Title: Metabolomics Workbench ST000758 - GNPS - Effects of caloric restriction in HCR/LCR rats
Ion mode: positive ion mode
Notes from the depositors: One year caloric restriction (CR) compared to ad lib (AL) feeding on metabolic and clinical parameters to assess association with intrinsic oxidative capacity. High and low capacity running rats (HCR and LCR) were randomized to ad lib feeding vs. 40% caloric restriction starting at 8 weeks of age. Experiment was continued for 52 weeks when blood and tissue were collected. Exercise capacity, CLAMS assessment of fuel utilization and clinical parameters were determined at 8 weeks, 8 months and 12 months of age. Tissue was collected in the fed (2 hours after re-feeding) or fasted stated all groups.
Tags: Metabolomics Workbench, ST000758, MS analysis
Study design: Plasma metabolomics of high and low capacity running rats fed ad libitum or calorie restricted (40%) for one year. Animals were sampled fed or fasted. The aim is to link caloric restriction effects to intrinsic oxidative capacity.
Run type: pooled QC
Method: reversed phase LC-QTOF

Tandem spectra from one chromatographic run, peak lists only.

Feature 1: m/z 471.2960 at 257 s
88.1131 / 4; 98.9782 / 3; 351.2544 / 100;
351.2953 / 4; 369.2685 / 59; 411.2762 / 34;
411.3826 / 6; 413.2602 / 33; 413.2810 / 17;
413.3014 / 2

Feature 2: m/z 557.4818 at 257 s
178.1304 / 19; 285.2422 / 97; 352.2682 / 27;
357.0711 / 81; 374.1089 / 83; 413.2655 / 87;
437.4344 / 30; 497.2071 / 32; 540.4035 / 100

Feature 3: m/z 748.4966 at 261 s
163.1118 / 1; 164.1134 / 1; 184.0716 / 3;
219.1735 / 17; 220.1773 / 19; 221.1808 / 9;
222.1828 / 2; 341.0977 / 5; 358.3076 / 1;
391.2799 / 2; 413.2656 / 14; 475.2529 / 1;
476.2671 / 1; 675.4005 / 1; 686.4444 / 1;
686.4676 / 2; 731.4735 / 8; 748.4935 / 100

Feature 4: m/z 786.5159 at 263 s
59.0655 / 5; 149.0233 / 8; 184.0733 / 100;
249.0681 / 9; 261.1478 / 4; 379.2107 / 12;
396.2394 / 5; 396.2845 / 25; 396.3043 / 9;
413.2538 / 4; 682.2181 / 7; 726.4870 / 12;
751.5286 / 4; 768.5206 / 12; 768.5534 / 67;
769.4574 / 6; 784.0565 / 4; 786.5051 / 80

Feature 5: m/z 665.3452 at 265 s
59.0520 / 5; 119.0843 / 10; 133.0609 / 21;
207.1192 / 17; 209.1329 / 17; 237.1634 / 43;
307.1212 / 10; 429.1913 / 19; 605.1338 / 22;
605.4341 / 15; 665.3375 / 100

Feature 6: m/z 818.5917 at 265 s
184.0732 / 11; 678.4647 / 1; 718.5215 / 2;
745.4661 / 2; 782.5237 / 1; 800.5743 / 11;
818.5847 / 100

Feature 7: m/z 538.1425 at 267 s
190.9955 / 3; 207.0318 / 28; 209.0122 / 2;
223.0635 / 100; 225.0433 / 16; 281.0512 / 79;
297.0832 / 13; 299.0626 / 31; 415.0381 / 7;
503.1114 / 9; 521.1209 / 35; 538.1460 / 36

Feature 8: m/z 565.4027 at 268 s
133.1056 / 3; 157.1043 / 5; 183.1173 / 4;
197.1337 / 8; 228.0939 / 4; 228.1930 / 26;
235.1531 / 5; 257.1887 / 4; 283.2117 / 12;
335.2265 / 5; 361.2442 / 9; 415.2748 / 7;
416.9287 / 5; 419.2851 / 12; 444.9737 / 7;
445.1353 / 7; 548.3608 / 4; 565.4027 / 100

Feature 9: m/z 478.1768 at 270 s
73.0484 / 5; 88.1135 / 56; 207.0316 / 15;
221.0833 / 20; 223.0636 / 24; 225.0420 / 9;
239.0944 / 5; 265.0175 / 3; 266.9992 / 21;
268.9783 / 4; 281.0512 / 65; 285.0108 / 7;
297.0827 / 33; 299.0637 / 13; 355.0702 / 71;
371.0999 / 100; 461.1549 / 6; 478.1773 / 29

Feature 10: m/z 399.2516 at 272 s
57.0737 / 3; 81.0703 / 3; 88.1155 / 2;
109.1006 / 3; 173.0359 / 4; 175.1131 / 3;
184.1716 / 11; 199.0704 / 10; 256.9643 / 11;
274.9683 / 6; 299.1582 / 34; 322.3079 / 12;
322.3222 / 3; 338.3518 / 23; 338.9651 / 19;
339.3448 / 100; 340.3468 / 6; 381.3147 / 15

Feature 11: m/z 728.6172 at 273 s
113.1322 / 4; 149.0230 / 37; 167.0332 / 10;
261.1481 / 5; 279.1582 / 11; 391.2838 / 100;
728.6146 / 3

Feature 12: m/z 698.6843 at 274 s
360.1808 / 2; 360.3227 / 90; 361.3261 / 100

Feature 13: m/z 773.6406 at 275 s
184.0740 / 4; 376.2873 / 9; 394.2998 / 5;
435.4002 / 5; 436.3092 / 100; 436.4037 / 3;
454.3178 / 3; 773.6444 / 54

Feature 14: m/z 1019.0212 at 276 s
343.3477 / 4; 344.3496 / 100; 681.6819 / 84;
1019.0176 / 16

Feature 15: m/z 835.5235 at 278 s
163.1109 / 3; 219.1742 / 15; 280.0921 / 5;
364.1514 / 2; 382.1630 / 2; 391.2826 / 3;
510.1895 / 3; 544.2623 / 8; 566.2477 / 2;
593.2661 / 3; 594.2679 / 3; 600.3254 / 4;
650.3292 / 2; 706.3687 / 11; 715.4557 / 2;
762.4355 / 23; 818.4950 / 47; 835.5291 / 100

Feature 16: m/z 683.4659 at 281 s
59.0629 / 8; 279.1259 / 2; 336.1780 / 3;
344.3516 / 6; 345.3549 / 5; 346.3564 / 3;
500.4392 / 6; 509.1866 / 2; 511.1844 / 11;
566.2538 / 2; 567.2494 / 4; 622.3137 / 13;
623.3106 / 30; 623.3413 / 6; 624.4132 / 3;
624.4503 / 10; 666.3273 / 4; 683.4646 / 100

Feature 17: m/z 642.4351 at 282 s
119.0846 / 4; 239.2344 / 5; 281.1202 / 3;
385.2876 / 4; 385.3013 / 5; 456.1334 / 5;
457.1351 / 4; 487.3425 / 7; 505.3505 / 15;
511.1803 / 3; 512.1895 / 10; 513.1993 / 13;
568.2513 / 5; 569.2552 / 13; 624.3140 / 3;
625.3193 / 100; 625.4030 / 26; 642.4377 / 27

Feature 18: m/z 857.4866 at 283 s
219.1737 / 7; 237.0810 / 7; 275.0815 / 10;
318.0896 / 4; 361.0858 / 4; 361.1046 / 5;
579.2610 / 13; 639.3408 / 3; 643.2950 / 6;
737.2726 / 3; 797.4247 / 79; 826.3972 / 2;
857.4836 / 100

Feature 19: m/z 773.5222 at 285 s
153.1391 / 2; 184.0732 / 13; 191.1436 / 14;
203.1437 / 2; 219.1737 / 76; 565.2400 / 3;
621.3085 / 2; 622.2955 / 2; 622.3120 / 7;
638.3381 / 3; 639.3312 / 2; 756.4855 / 10;
773.5226 / 100

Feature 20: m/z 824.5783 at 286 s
184.0736 / 19; 621.3076 / 5; 704.3004 / 7;
722.3126 / 7; 806.5630 / 100; 824.5765 / 65

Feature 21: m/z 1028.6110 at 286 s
509.1825 / 5; 565.2462 / 8; 621.3082 / 100;
638.3334 / 36; 1028.6100 / 11

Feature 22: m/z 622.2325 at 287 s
215.1421 / 5; 223.0516 / 19; 224.0549 / 10;
271.2053 / 9; 272.2090 / 12; 279.1143 / 17;
280.1173 / 14; 335.1774 / 14; 336.1803 / 17;
398.0628 / 5; 433.1521 / 7; 434.1565 / 9;
453.1217 / 18; 454.1251 / 29; 509.1841 / 39;
510.1881 / 100; 565.2465 / 15; 566.2505 / 77

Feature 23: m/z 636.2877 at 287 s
161.1483 / 2; 216.1401 / 6; 223.0572 / 18;
271.2035 / 35; 279.1201 / 13; 398.0550 / 12;
453.1204 / 31; 454.1248 / 48; 454.1439 / 6;
509.1791 / 48; 510.1978 / 31; 522.9702 / 4;
619.3016 / 61; 621.3041 / 41; 621.3264 / 5;
622.3075 / 100

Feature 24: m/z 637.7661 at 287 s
215.1424 / 3; 223.0520 / 7; 271.2060 / 6;
279.1149 / 8; 335.1772 / 10; 397.0592 / 3;
453.1228 / 14; 509.1845 / 40; 565.2468 / 33;
621.3085 / 100

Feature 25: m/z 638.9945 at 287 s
215.1432 / 3; 223.0523 / 9; 224.0555 / 3;
271.2061 / 7; 272.2091 / 4; 279.1150 / 9;
280.1177 / 5; 335.1776 / 10; 336.1813 / 7;
397.0605 / 3; 453.1228 / 14; 454.1266 / 10;
509.1848 / 39; 510.1886 / 32; 565.2474 / 23;
566.2507 / 33; 621.3083 / 53; 622.3118 / 100

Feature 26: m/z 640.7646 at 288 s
223.0522 / 4; 224.0552 / 3; 272.2091 / 3;
279.1143 / 3; 280.1176 / 4; 335.1764 / 3;
336.1810 / 4; 337.1843 / 3; 454.1260 / 6;
455.1292 / 7; 509.1837 / 3; 510.1887 / 17;
511.1914 / 30; 566.2509 / 7; 567.2537 / 27;
622.3144 / 4; 623.3155 / 100; 624.3186 / 5

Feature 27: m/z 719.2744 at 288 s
184.0741 / 33; 184.8475 / 1; 367.0950 / 1;
385.1053 / 1; 391.1329 / 1; 451.1481 / 1;
463.3323 / 1; 465.3452 / 2; 547.1270 / 1;
659.2574 / 2; 677.2763 / 2; 701.5594 / 4;
719.2776 / 100

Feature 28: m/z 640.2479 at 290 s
223.0516 / 2; 272.2083 / 2; 279.1142 / 2;
280.1174 / 3; 335.1761 / 2; 336.1797 / 3;
337.1828 / 3; 454.1249 / 4; 455.1273 / 5;
509.1829 / 2; 510.1868 / 14; 511.1899 / 24;
566.2482 / 7; 567.2518 / 23; 622.3110 / 7;
623.3130 / 100

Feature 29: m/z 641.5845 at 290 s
455.1273 / 3; 456.1305 / 3; 510.1867 / 2;
511.1894 / 11; 512.1919 / 15; 567.2529 / 5;
568.2551 / 15; 623.3142 / 3; 624.3171 / 100

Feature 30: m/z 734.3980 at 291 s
114.0919 / 6; 184.0728 / 3; 279.1111 / 2;
335.1773 / 4; 433.1509 / 4; 453.1176 / 2;
509.1778 / 6; 511.1799 / 2; 565.2442 / 6;
616.1787 / 2; 621.3075 / 100; 674.4724 / 3;
716.4940 / 3; 717.4218 / 3; 717.5040 / 3;
734.3884 / 82

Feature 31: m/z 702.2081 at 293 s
184.0731 / 57; 223.0627 / 11; 266.9971 / 8;
281.0494 / 14; 285.0101 / 2; 297.0814 / 9;
315.0960 / 4; 341.0159 / 17; 355.0688 / 49;
359.0303 / 5; 371.1005 / 44; 429.0874 / 33;
445.1198 / 31; 519.1392 / 4; 643.2898 / 7;
644.2899 / 32; 667.1760 / 12; 702.2114 / 100

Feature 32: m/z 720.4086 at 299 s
100.1128 / 11; 184.0728 / 8; 185.0762 / 1;
205.0870 / 1; 313.1438 / 4; 330.2615 / 1;
363.3423 / 2; 391.2828 / 2; 465.3477 / 3;
466.3491 / 3; 616.1817 / 2; 617.1688 / 1;
618.1685 / 1; 618.1931 / 2; 621.3176 / 3;
685.5113 / 2; 718.1248 / 1; 720.4131 / 100

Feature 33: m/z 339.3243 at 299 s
71.0876 / 6; 81.0720 / 6; 98.9760 / 31;
114.9634 / 8; 123.1213 / 6; 158.9958 / 100;
159.0327 / 17; 219.0172 / 26; 219.0305 / 10;
219.0570 / 37; 219.0947 / 4; 237.0356 / 9;
237.0704 / 9; 256.9617 / 29; 256.9821 / 16;
267.2677 / 9; 279.0796 / 7; 339.3213 / 47

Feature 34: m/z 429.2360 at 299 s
69.0723 / 4; 109.1001 / 5; 149.0931 / 3;
165.0927 / 10; 281.0139 / 6; 331.2590 / 7;
369.1987 / 18; 383.3222 / 2; 383.3382 / 7;
412.3293 / 10; 412.3838 / 13; 429.2391 / 100

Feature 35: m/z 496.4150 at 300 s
133.0642 / 19; 133.0845 / 10; 177.0905 / 46;
177.1113 / 8; 184.0758 / 11; 283.1590 / 41;
283.1773 / 20; 317.3252 / 7; 335.2578 / 5;
335.3316 / 28; 353.3425 / 14; 414.2603 / 8;
419.3495 / 21; 420.3547 / 46; 436.3164 / 6;
461.3734 / 27; 479.3818 / 15; 496.4164 / 100

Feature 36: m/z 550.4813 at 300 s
88.0800 / 3; 88.1127 / 62; 223.0682 / 3;
281.0506 / 11; 293.0896 / 8; 319.1938 / 2;
336.1163 / 1; 490.2539 / 9; 508.2623 / 6;
550.4879 / 100

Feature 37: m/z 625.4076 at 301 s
105.0705 / 10; 414.9400 / 4; 519.3328 / 1;
565.2488 / 3; 625.4103 / 100

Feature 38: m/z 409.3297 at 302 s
57.0721 / 3; 71.0872 / 6; 72.0921 / 3;
113.1346 / 6; 114.1377 / 3; 149.0228 / 100;
150.0281 / 50; 151.0766 / 6; 167.0344 / 17;
168.0365 / 11; 177.0937 / 3; 191.1080 / 3;
279.1615 / 9; 280.1642 / 7; 289.2226 / 2;
321.2354 / 3; 392.2885 / 74; 409.3354 / 17

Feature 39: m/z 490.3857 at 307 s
83.0882 / 8; 100.1126 / 100; 175.1283 / 7;
239.1284 / 8; 377.2317 / 10; 391.2885 / 21;
398.2456 / 5; 408.2871 / 11; 417.3674 / 8;
454.0447 / 6; 455.3448 / 24; 473.2856 / 47

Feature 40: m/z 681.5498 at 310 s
331.1304 / 1; 468.4775 / 3; 474.4659 / 2;
492.4782 / 1; 498.4860 / 17; 621.3102 / 1;
622.4794 / 28; 639.3203 / 2; 681.5511 / 100

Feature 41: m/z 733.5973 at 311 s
184.0725 / 34; 673.4489 / 3; 675.5425 / 100

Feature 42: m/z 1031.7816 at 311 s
184.0807 / 2; 623.3186 / 8; 624.3072 / 1;
694.5212 / 17; 697.4775 / 1; 697.5203 / 5;
698.5085 / 5; 698.5458 / 6; 1031.7842 / 100

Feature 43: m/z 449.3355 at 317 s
59.0629 / 89; 59.0894 / 3; 234.0896 / 3;
343.0187 / 2; 370.2630 / 6; 403.3711 / 3;
419.2404 / 27; 449.3377 / 100

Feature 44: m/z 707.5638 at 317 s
494.4921 / 3; 500.4803 / 2; 518.4947 / 2;
524.5007 / 16; 648.4911 / 26; 705.2955 / 1;
707.5647 / 100

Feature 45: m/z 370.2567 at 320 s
118.9147 / 1; 131.0814 / 1; 136.9325 / 2;
162.9464 / 13; 180.9583 / 3; 184.0696 / 4;
222.0168 / 4; 240.0270 / 5; 240.0400 / 1;
252.1543 / 2; 262.2512 / 12; 264.2744 / 3;
299.1639 / 2; 331.7109 / 1; 352.2309 / 3;
353.3417 / 6; 361.2541 / 21; 370.2552 / 100

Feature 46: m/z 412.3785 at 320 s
57.0742 / 8; 85.1018 / 1; 100.1106 / 5;
149.0204 / 7; 156.1390 / 15; 227.1962 / 9;
230.2456 / 24; 249.0780 / 7; 297.2746 / 16;
395.3885 / 44; 412.3831 / 100

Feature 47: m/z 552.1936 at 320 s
207.0319 / 41; 221.0771 / 6; 223.0614 / 94;
225.0412 / 18; 266.9954 / 10; 281.0511 / 72;
297.0867 / 21; 299.0620 / 17; 313.1140 / 19;
341.0194 / 44; 355.0704 / 100; 359.0217 / 11;
371.1008 / 91; 429.0899 / 65; 445.1183 / 91;
535.1685 / 13; 535.1850 / 9; 552.1886 / 75

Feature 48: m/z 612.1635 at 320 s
207.0302 / 5; 223.0631 / 24; 225.0435 / 6;
267.0014 / 10; 268.9761 / 4; 281.0504 / 90;
297.0811 / 82; 299.0627 / 45; 326.9674 / 4;
355.0695 / 100; 371.0989 / 6; 373.0838 / 10;
400.9916 / 5; 415.0394 / 4; 505.0799 / 16;
577.1350 / 5; 595.1327 / 30; 612.1622 / 85

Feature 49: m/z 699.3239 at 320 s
184.0747 / 17; 640.4799 / 31; 682.3898 / 100

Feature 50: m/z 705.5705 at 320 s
86.0968 / 4; 125.0001 / 4; 184.0722 / 100;
185.0762 / 24; 186.0783 / 26; 187.0782 / 9;
219.1726 / 16; 223.0642 / 2; 340.3550 / 4;
357.0641 / 7; 524.5058 / 5; 632.3278 / 14;
645.2819 / 3; 687.5404 / 10; 688.3696 / 3;
688.4021 / 4; 701.5497 / 4

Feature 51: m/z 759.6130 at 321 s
184.0736 / 54; 701.5566 / 100; 741.5748 / 3

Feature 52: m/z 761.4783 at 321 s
179.1135 / 4; 184.0713 / 32; 185.0750 / 5;
219.1738 / 93; 371.2342 / 4; 540.4755 / 18;
632.3245 / 22; 632.3704 / 5; 664.4387 / 6;
688.3851 / 33; 702.0079 / 8; 702.5577 / 19;
703.5577 / 100; 703.5938 / 18; 723.5388 / 46;
731.5133 / 35; 743.5311 / 16; 744.4573 / 49

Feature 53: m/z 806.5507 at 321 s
184.0725 / 17; 496.3566 / 1; 508.3032 / 1;
537.3386 / 1; 550.3510 / 2; 570.3516 / 1;
606.4067 / 2; 650.4257 / 1; 660.4512 / 3;
661.4637 / 29; 662.4972 / 1; 690.4733 / 1;
693.4614 / 1; 706.4633 / 3; 748.5261 / 1;
748.5474 / 1; 760.5485 / 2; 806.5513 / 100

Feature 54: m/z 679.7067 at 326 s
59.0628 / 27; 184.0732 / 51; 185.0766 / 14;
186.0738 / 5; 340.3584 / 100; 621.3459 / 21;
621.3718 / 9; 677.1995 / 3; 679.7059 / 24

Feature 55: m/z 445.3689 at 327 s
95.0879 / 4; 137.0571 / 3; 139.0787 / 6;
165.0952 / 3; 185.1134 / 8; 186.1210 / 5;
203.1077 / 5; 255.1761 / 2; 297.0284 / 2;
409.3556 / 2; 417.3887 / 17; 428.3756 / 26;
428.3908 / 10; 445.3727 / 100

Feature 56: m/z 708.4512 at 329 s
88.1134 / 13; 184.0717 / 7; 455.7895 / 3;
488.4813 / 15; 506.4916 / 16; 525.5217 / 3;
621.3302 / 3; 642.4363 / 5; 649.4821 / 6;
652.4800 / 2; 668.4302 / 8; 678.9985 / 11;
689.5464 / 5; 691.3863 / 11; 706.2648 / 2;
708.4408 / 100

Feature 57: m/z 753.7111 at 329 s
184.0731 / 67; 388.3543 / 100; 413.2625 / 10;
414.2703 / 23; 502.3377 / 19; 520.3964 / 10;
528.4888 / 9; 550.3356 / 10; 551.3380 / 12;
597.5028 / 12; 652.4533 / 9; 654.4436 / 11;
694.4360 / 10; 694.4917 / 23; 711.5573 / 26;
712.5500 / 12; 724.4955 / 7; 753.7001 / 7

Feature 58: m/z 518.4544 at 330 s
88.1132 / 26; 399.2664 / 12; 399.2953 / 4;
421.3456 / 8; 501.3317 / 17; 518.4563 / 100

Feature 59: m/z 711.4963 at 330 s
146.9854 / 3; 528.4741 / 63; 652.4661 / 100

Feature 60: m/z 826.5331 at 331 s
184.0730 / 13; 643.4715 / 8; 766.4937 / 1;
767.4626 / 9; 808.5807 / 72; 826.5355 / 100

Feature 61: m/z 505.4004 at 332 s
59.0625 / 79; 165.0878 / 3; 392.2309 / 12;
470.3831 / 10; 505.4001 / 100

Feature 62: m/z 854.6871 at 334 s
149.0231 / 12; 167.0336 / 5; 184.0720 / 3;
261.1497 / 3; 279.1561 / 7; 391.2832 / 100;
408.3082 / 4; 429.3720 / 28; 447.3431 / 15;
794.4781 / 2; 810.4893 / 4; 836.6101 / 13;
854.6765 / 8

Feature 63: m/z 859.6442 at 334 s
184.0747 / 8; 413.2646 / 58; 469.3267 / 5;
469.3625 / 12; 799.4528 / 1; 859.6545 / 100

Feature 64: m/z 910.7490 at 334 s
71.0902 / 2; 141.1628 / 7; 149.0228 / 4;
289.1773 / 7; 429.3733 / 94; 431.2527 / 3;
447.3467 / 100; 447.3962 / 5; 464.3692 / 3;
464.4002 / 4; 464.4196 / 7; 752.5208 / 5;
792.4547 / 3; 866.5388 / 3; 893.7559 / 6;
893.8071 / 5; 910.7593 / 30

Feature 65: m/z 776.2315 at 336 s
184.0737 / 8; 223.0632 / 6; 267.0004 / 4;
281.0512 / 12; 297.0822 / 6; 341.0172 / 12;
355.0701 / 36; 371.1006 / 36; 389.1117 / 3;
429.0860 / 19; 445.1185 / 19; 503.1057 / 12;
519.1373 / 5; 593.4515 / 27; 717.4443 / 28;
730.5361 / 9; 741.1930 / 17; 776.2279 / 100

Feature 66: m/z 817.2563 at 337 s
59.0640 / 3; 179.1053 / 15; 184.0725 / 13;
219.1741 / 29; 220.1785 / 3; 318.1767 / 4;
470.2258 / 6; 526.2848 / 6; 582.3490 / 5;
688.3870 / 2; 688.4173 / 2; 730.5333 / 100;
744.4547 / 6; 800.5008 / 8; 800.5330 / 14;
817.2616 / 51

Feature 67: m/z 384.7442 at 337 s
81.0705 / 4; 86.0987 / 5; 107.0479 / 3;
163.0158 / 7; 163.1488 / 2; 166.0604 / 2;
212.1528 / 2; 247.2392 / 3; 267.1640 / 5;
285.1803 / 4; 319.1961 / 100; 337.2048 / 37;
349.3481 / 5; 350.3497 / 6; 367.3194 / 3;
367.3691 / 27; 383.1121 / 3; 384.7445 / 24

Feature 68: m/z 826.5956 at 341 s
184.0729 / 13; 643.4662 / 6; 767.4613 / 6;
808.5830 / 61; 826.5883 / 100

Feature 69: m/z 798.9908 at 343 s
113.1309 / 4; 149.0215 / 37; 167.0362 / 9;
184.0732 / 50; 279.1577 / 17; 391.2870 / 100;
391.3137 / 4; 408.3214 / 3; 526.3507 / 12;
780.5815 / 6

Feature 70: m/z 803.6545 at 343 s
203.1433 / 2; 219.1749 / 100; 220.1781 / 82;
221.1807 / 22; 730.4653 / 6; 786.5322 / 35

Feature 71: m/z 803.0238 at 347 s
203.1423 / 4; 219.1743 / 100; 220.1774 / 50;
729.4631 / 3; 785.5265 / 18; 786.5297 / 3

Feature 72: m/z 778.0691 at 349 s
146.9854 / 4; 184.0733 / 54; 185.0781 / 8;
371.0953 / 3; 573.4662 / 4; 595.4671 / 33;
703.5695 / 5; 703.5876 / 3; 704.5839 / 4;
719.4624 / 36; 719.5353 / 5; 725.5436 / 3;
725.5585 / 9; 726.0453 / 5; 756.5496 / 68;
757.5537 / 100; 758.5601 / 33; 778.0635 / 12

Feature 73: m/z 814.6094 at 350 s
184.0731 / 14; 756.5535 / 100; 780.5483 / 3;
781.5542 / 2; 814.6045 / 23

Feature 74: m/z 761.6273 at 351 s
184.0727 / 25; 703.5726 / 100; 761.6222 / 11
